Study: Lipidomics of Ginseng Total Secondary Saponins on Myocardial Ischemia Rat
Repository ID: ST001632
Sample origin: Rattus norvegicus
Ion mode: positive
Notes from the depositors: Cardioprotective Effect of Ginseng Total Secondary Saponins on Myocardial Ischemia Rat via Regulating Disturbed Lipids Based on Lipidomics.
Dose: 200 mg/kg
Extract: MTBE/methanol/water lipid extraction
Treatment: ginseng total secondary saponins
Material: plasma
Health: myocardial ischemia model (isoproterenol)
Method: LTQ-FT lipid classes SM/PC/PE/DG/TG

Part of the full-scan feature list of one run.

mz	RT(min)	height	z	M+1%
938.881	16.80	2.2e4	-	-
956.865	16.83	6.7e4	-	-
932.855	16.83	5.5e4	-	-
471.270	16.83	2.2e4	-	-
1080.949	16.83	2.0e4	-	-
930.848	16.88	1.9e5	1	64
936.874	16.88	1.0e5	1	77
883.772	16.88	3.9e4	-	-
815.581	16.88	2.7e4	-	-
588.409	16.88	2.1e4	-	-
878.817	16.89	5.4e5	1	61
904.833	16.89	5.0e5	1	66
852.801	16.89	2.2e5	1	58
909.788	16.89	3.4e4	-	-
1053.931	16.89	2.3e4	-	-
782.568	16.99	1.6e4	-	-
888.837	17.11	1.8e4	-	-
862.823	17.12	2.9e4	-	-
442.389	17.12	1.4e4	-	-
944.864	17.15	2.5e4	-	-
811.603	17.15	1.5e4	-	-
919.852	17.17	3.0e4	-	-
950.891	17.17	2.2e4	-	-
875.789	17.17	1.7e4	-	-
892.833	17.18	4.8e4	1	60
866.817	17.21	3.4e4	-	-
982.880	17.21	3.1e4	1	68
918.849	17.23	5.3e4	-	-
1054.298	17.32	9.6e4	1	103
1105.308	17.34	4.6e4	1	87
811.604	17.34	2.4e4	-	-
922.786	17.38	1.6e4	-	-
872.771	17.40	1.9e4	-	-
888.874	17.43	3.8e4	-	-
425.215	17.44	3.1e4	-	-
803.543	17.44	1.8e4	-	-
932.864	17.50	1.4e5	1	62
588.409	17.50	2.3e4	-	-
984.896	17.52	4.3e4	-	-
906.849	17.53	1.4e5	1	54
958.880	17.53	1.1e5	1	64
880.833	17.58	1.1e5	1	62
908.855	17.58	3.3e4	-	-
1081.963	17.66	1.8e4	-	-
786.600	17.69	3.0e4	-	-
890.853	17.79	2.2e4	1	61
921.868	17.89	1.5e4	-	-
972.896	17.90	2.0e4	-	-
894.848	17.92	2.4e4	-	-
1010.912	17.93	2.4e4	-	-
946.880	17.96	3.1e4	1	70
920.864	17.96	2.8e4	-	-
815.581	17.96	1.7e4	-	-
984.896	18.02	2.2e4	-	-
588.409	18.02	2.2e4	-	-
786.601	18.07	2.3e4	-	-
758.569	18.16	2.5e4	-	-
875.789	18.18	1.9e4	-	-
425.215	18.19	3.2e4	-	-
1012.927	18.21	2.2e4	-	-
811.603	18.21	1.9e4	-	-
815.491	18.21	1.7e4	-	-
920.771	18.24	1.5e4	-	-
960.896	18.27	1.0e5	1	64
986.911	18.27	7.6e4	1	72
934.880	18.27	7.5e4	1	67
908.865	18.33	3.6e4	1	60
803.543	18.44	2.4e4	-	-
1129.319	18.48	2.7e4	-	-
420.259	18.48	2.3e4	-	-
1128.317	18.53	2.6e4	-	-
873.774	18.54	1.5e4	-	-
1130.318	18.58	2.5e4	-	-
948.896	18.59	2.8e4	1	75
975.915	18.59	1.8e4	-	-
782.568	18.61	1.6e4	-	-
804.545	18.65	1.4e4	-	-
471.270	18.71	2.1e4	-	-
974.911	18.71	1.9e4	-	-
759.571	18.71	1.4e4	-	-
413.266	18.73	2.2e4	-	-
922.880	18.73	1.9e4	-	-
442.389	18.85	1.5e4	-	-
425.215	18.90	3.7e4	-	-
1014.943	19.01	2.5e4	1	69
962.912	19.07	6.0e4	1	53
988.927	19.07	5.0e4	-	-
990.934	19.07	1.4e4	-	-
989.930	19.11	3.0e4	-	-
787.604	19.11	1.7e4	-	-
936.896	19.13	2.7e4	1	68
471.270	19.24	1.7e4	-	-
425.215	19.36	2.9e4	-	-
815.492	19.36	1.6e4	-	-
420.259	19.38	2.0e4	-	-
976.927	19.39	1.5e4	-	-
425.215	19.64	3.6e4	-	-
1016.959	19.78	2.1e4	-	-
420.259	19.84	2.2e4	-	-
1017.962	19.84	1.7e4	-	-
